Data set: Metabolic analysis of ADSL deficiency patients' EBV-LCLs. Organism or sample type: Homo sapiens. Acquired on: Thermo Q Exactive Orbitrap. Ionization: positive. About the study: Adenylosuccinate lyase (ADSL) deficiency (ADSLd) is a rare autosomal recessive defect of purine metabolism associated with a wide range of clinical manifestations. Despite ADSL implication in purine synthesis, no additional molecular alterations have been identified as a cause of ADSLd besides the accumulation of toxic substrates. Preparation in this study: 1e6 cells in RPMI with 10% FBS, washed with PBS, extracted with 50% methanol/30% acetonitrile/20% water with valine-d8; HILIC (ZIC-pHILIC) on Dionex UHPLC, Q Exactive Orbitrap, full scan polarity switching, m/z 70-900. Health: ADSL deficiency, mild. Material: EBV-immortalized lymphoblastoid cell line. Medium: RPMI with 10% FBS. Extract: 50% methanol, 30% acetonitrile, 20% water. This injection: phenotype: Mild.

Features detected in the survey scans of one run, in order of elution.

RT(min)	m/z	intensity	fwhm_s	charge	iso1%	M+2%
10.65	235.634	3.7e5	8	-	-	-
10.65	659.138	3.6e5	9	-	-	-
10.65	98.984	3.2e5	7	-	-	-
10.65	245.059	3.0e5	9	-	-	-
10.65	103.955	2.4e5	24	-	-	-
10.65	272.150	1.9e5	24	-	-	-
10.65	389.178	1.5e5	7	-	-	-
10.67	77.022	3.1e5	10	-	-	-
10.67	162.022	2.8e5	11	-	-	-
10.67	300.202	2.3e5	23	-	-	-
10.69	212.106	6.4e5	35	-	-	-
10.69	117.066	3.8e5	11	-	-	-
10.69	268.060	2.0e5	12	-	-	-
10.69	213.123	1.8e5	43	-	-	-
10.71	131.034	9.5e5	10	-	-	-
10.71	214.099	7.6e5	43	-	-	-
10.71	252.108	6.1e5	11	-	-	-
10.71	542.068	5.0e5	14	-	-	-
10.71	212.126	4.6e5	23	-	-	-
10.71	97.040	4.1e5	57	-	-	-
10.71	200.165	3.7e5	14	-	-	-
10.71	131.047	3.5e5	9	-	-	-
10.71	212.010	2.4e5	7	-	-	-
10.71	202.107	2.3e5	10	-	-	-
10.73	189.087	7.4e5	12	-	-	-
10.73	190.071	6.9e5	13	-	-	-
10.73	686.098	5.0e5	16	1	24	-
10.73	386.192	2.0e5	9	-	-	-
10.73	468.389	1.9e5	34	-	-	-
10.73	251.176	1.2e5	16	-	-	-
10.75	130.045	5.8e5	12	-	-	-
10.75	212.104	5.0e5	26	-	-	-
10.75	130.055	4.8e5	13	-	-	-
10.75	148.082	4.4e5	6	-	-	-
10.75	85.048	3.2e5	10	-	-	-
10.75	101.035	2.3e5	9	-	-	-
10.75	73.789	1.0e5	15	-	-	-
10.77	148.111	6.7e5	7	-	-	-
10.77	172.060	5.5e5	12	-	-	-
10.77	213.094	5.5e5	50	-	-	-
10.77	428.037	3.2e5	11	-	-	-
10.77	212.053	2.9e5	9	-	-	-
10.77	339.077	2.8e5	10	-	-	-
10.77	85.028	2.0e5	13	-	-	-
10.77	317.096	1.9e5	11	-	-	-
10.77	295.113	1.8e5	8	-	-	-
10.77	174.087	1.7e5	20	-	-	-
10.77	226.038	1.7e5	10	-	-	-
10.77	168.068	1.6e5	19	-	-	-
10.77	188.128	9.3e4	18	-	-	-
10.77	476.058	9.1e4	6	-	-	-
10.79	329.149	9.2e5	11	1	7	-
10.79	212.086	8.3e5	30	-	-	-
10.79	170.042	5.4e5	10	-	-	-
10.79	112.051	3.4e5	13	-	-	-
10.79	175.071	3.3e5	9	-	-	-
10.79	227.034	2.8e5	11	-	-	-
10.79	148.086	2.3e5	8	-	-	-
10.79	365.105	2.1e5	4	-	-	-
10.79	126.137	1.7e5	11	-	-	-
10.79	208.108	1.6e5	15	-	-	-
10.79	73.790	1.3e5	11	-	-	-
10.79	200.128	1.2e5	14	-	-	-
10.82	473.120	1.1e6	9	1	15	-
10.82	423.183	4.3e5	19	-	-	-
10.82	240.142	2.8e5	18	-	-	-
10.82	344.066	2.1e5	6	-	-	-
10.82	248.170	1.7e5	15	-	-	-
10.82	198.113	1.5e5	8	-	-	-
10.82	295.166	1.3e5	10	-	-	-
10.82	217.118	1.1e5	9	-	-	-
10.84	361.059	5.2e5	9	-	-	-
10.84	244.166	3.8e5	15	-	-	-
10.84	238.045	2.8e5	10	-	-	-
10.84	100.112	2.7e5	39	-	-	-
10.84	382.200	2.6e5	14	-	-	-
10.84	193.134	1.6e5	18	-	-	-
10.84	298.097	1.5e5	11	-	-	-
10.84	401.195	1.5e5	4	-	-	-
10.84	168.069	1.4e5	11	-	-	-
10.84	204.123	1.2e5	29	-	-	-
10.84	537.166	1.1e5	9	-	-	-
10.84	198.185	1.1e5	9	-	-	-
10.86	227.114	7.3e5	9	-	-	-
10.86	272.172	6.2e5	10	-	-	-
10.86	137.065	2.8e5	5	-	-	-
10.86	145.097	2.5e5	11	-	-	-
10.86	94.065	1.7e5	13	-	-	-
10.86	245.150	1.7e5	19	-	-	-
10.86	333.168	1.5e5	11	-	-	-
10.86	167.082	1.4e5	14	-	-	-
10.86	203.103	1.3e5	10	-	-	-
10.86	190.050	1.2e5	8	-	-	-
10.86	194.048	1.0e5	6	-	-	-
10.86	235.154	9.6e4	8	-	-	-
10.86	178.107	9.6e4	10	-	-	-
10.86	109.076	8.8e4	15	-	-	-
10.86	240.170	8.7e4	11	-	-	-
10.86	247.129	8.6e4	13	-	-	-
10.88	383.041	1.7e5	8	-	-	-
10.88	139.050	1.7e5	16	-	-	-
10.88	216.123	1.4e5	14	-	-	-
10.88	110.060	1.3e5	8	-	-	-
10.88	543.072	1.3e5	15	-	-	-
10.88	408.368	1.3e5	11	-	-	-
10.88	236.149	1.3e5	15	-	-	-
10.88	476.306	1.3e5	14	-	-	-
10.88	350.327	1.3e5	13	-	-	-
10.88	246.133	1.3e5	11	-	-	-
10.88	427.153	1.2e5	10	-	-	-
10.88	399.144	1.2e5	10	-	-	-
10.88	208.128	1.1e5	9	-	-	-
10.88	205.119	1.1e5	15	-	-	-
10.88	87.092	1.1e5	11	-	-	-
10.88	158.173	9.3e4	11	-	-	-
10.90	275.104	4.7e5	13	-	-	-
10.90	251.000	4.0e5	48	-	-	-
10.90	214.006	3.0e5	8	-	-	-
10.90	193.095	2.3e5	8	-	-	-
10.90	189.099	2.1e5	9	-	-	-
10.90	175.108	1.5e5	11	-	-	-
10.90	253.999	1.2e5	6	-	-	-
10.90	380.337	1.2e5	13	-	-	-
10.90	231.134	1.2e5	10	-	-	-
10.90	186.113	1.1e5	10	-	-	-
10.90	180.102	9.6e4	9	-	-	-
10.90	170.118	9.4e4	10	-	-	-
10.90	229.119	9.3e4	9	-	-	-
10.90	112.039	9.3e4	7	-	-	-
10.90	273.167	9.2e4	16	-	-	-
10.90	209.069	8.6e4	5	-	-	-
10.92	122.081	7.2e5	40	-	-	-
10.92	128.954	4.6e5	9	-	-	-
10.92	261.121	3.4e5	13	-	-	-
10.92	195.032	3.1e5	7	-	-	-
10.92	344.035	3.0e5	21	-	-	-
10.92	405.199	2.6e5	10	-	-	-
10.92	120.066	2.3e5	18	-	-	-
10.92	346.032	2.3e5	20	-	-	-
10.92	332.005	1.8e5	39	-	-	-
10.92	170.081	1.5e5	10	-	-	-
10.92	89.071	1.3e5	10	-	-	-
10.92	232.040	1.2e5	9	-	-	-
10.92	177.055	1.1e5	13	-	-	-
10.92	141.066	1.0e5	11	-	-	-
10.92	430.071	9.6e4	10	-	-	-
10.92	167.107	9.5e4	13	-	-	-
10.92	197.117	8.8e4	11	-	-	-
10.92	364.342	8.5e4	8	-	-	-
10.94	216.067	4.9e5	13	-	-	-
10.94	199.991	2.8e5	6	-	-	-
10.94	105.042	2.5e5	16	-	-	-
10.94	111.067	1.9e5	15	-	-	-
10.94	143.118	1.8e5	20	-	-	-
10.94	347.044	1.8e5	5	-	-	-
10.94	180.159	1.6e5	14	-	-	-
10.94	656.252	1.5e5	6	-	-	-
10.94	156.102	1.3e5	23	-	-	-
10.94	637.135	1.3e5	13	-	-	-
10.94	339.621	1.2e5	6	-	-	-
10.94	183.102	1.2e5	11	-	-	-
10.94	218.102	1.2e5	18	-	-	-
10.94	288.225	1.1e5	13	-	-	-
10.94	432.068	1.1e5	9	-	-	-
10.94	151.032	1.1e5	15	-	-	-
10.94	174.113	1.0e5	13	-	-	-
10.94	156.138	1.0e5	13	-	-	-
10.94	283.175	9.7e4	6	-	-	-
10.94	134.081	9.5e4	11	-	-	-
10.94	496.421	8.9e4	15	-	-	-
10.94	164.092	8.8e4	6	-	-	-
10.94	157.029	8.6e4	9	-	-	-
10.96	330.008	4.4e5	52	-	-	-
10.96	252.997	2.7e5	53	-	-	-
10.96	426.047	2.6e5	15	-	-	-
10.96	536.165	1.7e5	14	-	-	-
10.96	320.243	1.7e5	15	-	-	-
10.96	391.284	1.6e5	16	-	-	-
10.96	144.102	1.4e5	13	-	-	-
10.96	131.082	1.2e5	9	-	-	-
10.96	103.087	1.2e5	21	-	-	-
10.96	100.039	1.2e5	9	-	-	-
10.96	212.178	1.2e5	41	-	-	-
10.96	168.123	1.1e5	13	-	-	-
10.96	154.086	8.9e4	14	-	-	-
10.96	137.984	8.7e4	9	-	-	-
10.96	130.123	8.3e4	14	-	-	-
10.96	117.091	8.3e4	10	-	-	-
10.98	333.028	3.2e5	6	-	-	-
10.98	198.085	2.3e5	6	-	-	-
10.98	355.010	2.0e5	5	-	-	-
10.98	188.092	1.7e5	15	-	-	-
10.98	452.394	1.7e5	10	-	-	-
10.98	333.177	1.6e5	7	-	-	-
10.98	290.161	1.3e5	9	-	-	-
10.98	126.074	1.2e5	15	-	-	-
10.98	199.108	1.1e5	38	-	-	-
10.98	107.070	1.1e5	13	-	-	-
11.00	159.076	8.6e5	11	-	-	-
11.00	162.076	6.0e5	14	-	-	-
11.00	116.034	4.0e5	11	-	-	-
11.00	130.159	2.4e5	19	-	-	-
11.00	157.061	2.1e5	13	-	-	-
11.00	74.024	2.1e5	8	-	-	-
11.00	144.066	1.9e5	11	-	-	-
11.00	254.045	1.6e5	5	-	-	-
11.02	120.102	6.7e5	5	-	-	-
11.02	270.148	4.0e5	23	-	-	-
11.02	340.028	3.8e5	10	-	-	-
11.02	531.136	3.5e5	10	-	-	-
11.02	234.019	2.0e5	6	-	-	-
11.05	88.039	9.2e5	10	-	-	-
11.05	104.107	8.6e5	8	-	-	-
11.05	339.093	3.0e5	6	-	-	-
11.07	473.139	6.2e5	6	-	-	-
11.07	361.075	5.9e5	11	-	-	-
11.07	377.150	5.7e5	11	-	-	-
11.07	151.097	4.2e5	19	-	-	-
11.07	184.681	2.4e5	11	-	-	-
11.09	166.026	7.7e5	14	-	-	-
11.09	428.179	4.0e5	7	-	-	-
11.09	399.075	3.7e5	11	-	-	-
11.09	491.157	3.3e5	5	-	-	-
11.09	122.097	3.2e5	10	-	-	-
11.09	80.973	3.2e5	11	-	-	-
11.09	361.090	1.9e5	15	-	-	-
11.09	71.072	1.3e5	5	-	-	-
11.11	102.091	6.2e5	9	-	-	-
11.11	184.277	5.1e5	11	-	-	-
11.11	513.139	3.2e5	6	-	-	-
11.11	185.050	1.9e5	18	-	-	-
11.11	86.095	1.5e5	13	-	-	-
11.13	263.050	1.1e6	16	-	-	-
11.13	97.991	5.1e5	76	-	-	-
11.13	638.192	4.1e5	7	-	-	-
11.13	183.468	3.7e5	6	-	-	-
11.15	140.011	1.1e6	11	-	-	-
11.15	297.588	8.9e5	9	-	-	-
11.15	86.096	4.4e5	8	-	-	-
11.15	560.216	2.3e5	10	-	-	-
11.15	119.118	1.7e5	11	-	-	-
11.15	91.980	1.3e5	15	-	-	-
11.17	245.113	8.0e5	15	-	-	-
11.17	86.095	5.2e5	6	-	-	-
11.17	388.254	3.6e5	108	-	-	-
11.17	242.126	2.9e5	11	-	-	-
11.17	336.577	2.3e5	11	-	-	-
11.17	71.072	1.9e5	6	-	-	-
11.19	449.088	7.3e5	11	-	-	-
11.19	411.103	5.7e5	6	-	-	-
11.19	403.132	3.5e5	9	-	-	-
11.21	222.029	8.1e5	16	-	-	-
11.21	184.127	3.6e5	18	-	-	-
11.23	628.230	1.1e6	10	-	-	-
11.23	311.599	3.3e5	9	-	-	-
11.23	308.579	3.1e5	8	-	-	-
11.25	495.120	7.7e5	9	-	-	-
11.25	123.040	3.6e5	54	-	-	-
11.25	433.117	2.9e5	11	-	-	-
11.25	397.157	2.5e5	6	-	-	-
11.25	399.132	2.4e5	8	-	-	-
11.25	531.136	2.1e5	10	-	-	-
11.25	257.149	2.1e5	6	-	-	-
11.25	239.149	2.0e5	319	-	-	-
11.25	186.053	2.0e5	9	-	-	-
11.28	120.102	1.0e6	6	-	-	-
11.28	228.037	8.6e5	19	-	-	-
11.28	325.610	3.1e5	10	-	-	-
11.28	394.353	2.7e5	68	-	-	-
11.28	273.167	1.6e5	11	-	-	-
11.30	656.252	5.8e5	10	-	-	-
11.30	212.085	4.2e5	33	-	-	-
11.30	268.030	3.4e5	18	-	-	-
11.30	461.139	3.3e5	9	-	-	-
11.30	423.183	2.1e5	9	-	-	-
11.30	333.169	2.0e5	20	-	-	-
11.30	548.171	1.9e5	5	-	-	-
11.32	427.154	3.2e5	10	-	-	-
11.32	213.113	3.0e5	147	-	-	-
11.32	360.150	2.9e5	10	-	-	-
11.32	134.081	2.7e5	6	-	-	-
11.32	225.135	2.4e5	177	-	-	-
11.32	207.159	2.2e5	70	-	-	-
11.32	192.032	2.1e5	8	-	-	-
11.32	304.300	1.8e5	8	-	-	-
11.32	130.123	1.3e5	18	-	-	-
11.34	321.140	8.9e5	11	-	-	-
11.34	212.106	4.1e5	24	-	-	-
11.34	576.193	3.7e5	11	-	-	-
11.34	365.105	3.3e5	14	-	-	-
11.34	336.140	2.5e5	8	-	-	-
11.34	111.055	2.3e5	63	-	-	-
11.34	145.097	2.1e5	67	-	-	-
11.34	212.064	2.0e5	13	-	-	-
11.34	151.123	1.8e5	95	-	-	-
11.34	302.005	1.4e5	8	-	-	-
11.36	315.158	7.9e5	19	1	17	-
11.36	190.127	2.5e5	61	-	-	-
11.36	339.621	2.3e5	20	-	-	-
11.36	111.067	2.3e5	43	-	-	-
11.36	146.092	2.2e5	53	-	-	-
11.36	222.170	1.6e5	6	-	-	-
11.36	232.041	1.4e5	38	-	-	-
11.38	88.076	1.1e6	415	-	-	-
11.38	156.077	5.2e5	21	-	-	-
11.38	212.104	3.0e5	53	-	-	-
11.38	144.085	2.0e5	63	-	-	-
11.38	199.145	1.7e5	8	-	-	-
11.38	102.055	1.7e5	20	-	-	-
11.38	110.071	1.6e5	44	-	-	-
11.38	215.125	1.4e5	9	-	-	-
11.38	295.166	1.3e5	54	-	-	-
11.38	186.124	1.2e5	49	-	-	-
11.38	526.431	1.2e5	9	-	-	-
11.38	169.097	1.0e5	53	-	-	-
11.40	231.098	9.1e5	11	1	10	-
11.40	98.984	4.6e5	19	-	-	-
11.40	120.066	1.5e5	30	-	-	-
11.40	272.150	1.4e5	58	-	-	-
11.40	244.118	1.4e5	8	-	-	-
11.40	332.562	1.3e5	16	-	-	-
11.40	139.050	1.1e5	11	-	-	-
11.40	174.087	1.1e5	13	-	-	-
11.40	162.929	1.1e5	19	-	-	-
11.40	133.061	1.0e5	15	-	-	-
11.40	148.080	1.0e5	30	-	-	-
11.40	610.183	9.6e4	23	-	-	-
11.40	206.102	9.5e4	6	-	-	-
11.40	95.024	8.9e4	11	-	-	-
11.40	432.068	8.9e4	13	-	-	-
11.42	380.337	1.2e5	20	-	-	-
11.42	237.196	1.0e5	8	-	-	-
11.42	264.159	1.0e5	30	-	-	-
11.42	109.076	9.8e4	58	-	-	-
11.42	128.107	9.3e4	13	-	-	-
11.42	430.071	8.6e4	41	-	-	-
11.42	220.118	8.3e4	11	-	-	-
11.44	276.119	5.4e5	9	-	-	-
11.44	112.087	2.6e5	49	-	-	-
11.44	257.149	2.2e5	63	-	-	-
11.44	130.159	1.9e5	300	-	-	-
11.44	236.081	1.8e5	33	-	-	-
11.44	245.150	1.7e5	51	-	-	-
11.44	152.071	1.6e5	63	-	-	-
11.44	148.087	1.5e5	111	-	-	-
11.44	452.395	1.2e5	54	-	-	-
11.44	274.910	9.6e4	18	-	-	-
11.44	205.082	8.5e4	13	-	-	-
11.46	400.244	3.0e5	64	-	-	-
11.46	139.050	1.4e5	8	-	-	-
11.46	149.100	1.4e5	42	-	-	-
11.46	212.180	9.7e4	5	-	-	-
11.46	374.037	9.5e4	10	-	-	-
11.49	190.098	1.8e5	111	-	-	-
11.49	162.984	1.1e5	44	-	-	-
11.49	335.158	1.0e5	34	-	-	-
11.49	290.161	1.0e5	64	-	-	-
11.49	426.047	9.2e4	18	-	-	-
11.49	184.980	8.6e4	5	-	-	-
11.51	489.115	9.3e5	10	1	18	-
11.51	141.114	6.5e5	372	-	-	-
11.51	100.112	2.6e5	250	-	-	-
11.51	212.128	2.1e5	42	-	-	-
11.51	249.135	2.1e5	101	-	-	-
11.51	187.108	1.6e5	54	-	-	-
11.51	162.113	1.3e5	54	-	-	-
11.51	161.092	1.2e5	43	-	-	-
11.51	250.988	9.8e4	16	-	-	-
11.51	208.128	8.8e4	9	-	-	-
11.53	325.043	5.9e5	13	1	10	-
11.53	240.142	3.0e5	401	-	-	-
11.53	112.051	2.1e5	29	-	-	-
11.53	147.984	1.4e5	101	-	-	-
11.53	212.064	1.4e5	42	-	-	-
11.53	309.138	9.8e4	15	-	-	-
11.55	233.915	3.1e5	70	-	-	-
11.55	145.986	3.0e5	116	-	-	-
11.55	143.118	2.2e5	135	-	-	-
11.55	215.103	1.4e5	10	-	-	-
11.55	369.007	1.2e5	8	-	-	-
11.55	212.010	1.0e5	23	-	-	-
11.55	256.059	9.6e4	16	-	-	-
11.55	123.092	9.5e4	25	-	-	-
11.55	342.069	8.8e4	8	-	-	-
11.55	112.039	8.7e4	9	-	-	-
11.55	141.051	8.6e4	39	-	-	-
11.55	296.918	8.3e4	11	-	-	-
11.57	560.079	3.3e5	10	-	-	-
11.57	191.066	1.2e5	10	-	-	-
11.57	105.954	9.7e4	57	-	-	-
11.57	115.075	9.1e4	42	-	-	-
11.59	405.200	3.5e5	43	-	-	-
11.59	431.073	2.6e5	10	-	-	-
11.59	138.066	1.6e5	115	-	-	-
11.59	425.044	1.3e5	22	-	-	-
11.59	228.269	8.9e4	27	-	-	-
11.61	275.104	7.8e5	41	1	14	-
11.61	105.042	3.1e5	46	-	-	-
11.61	234.065	1.7e5	38	-	-	-
11.61	212.081	1.5e5	13	-	-	-
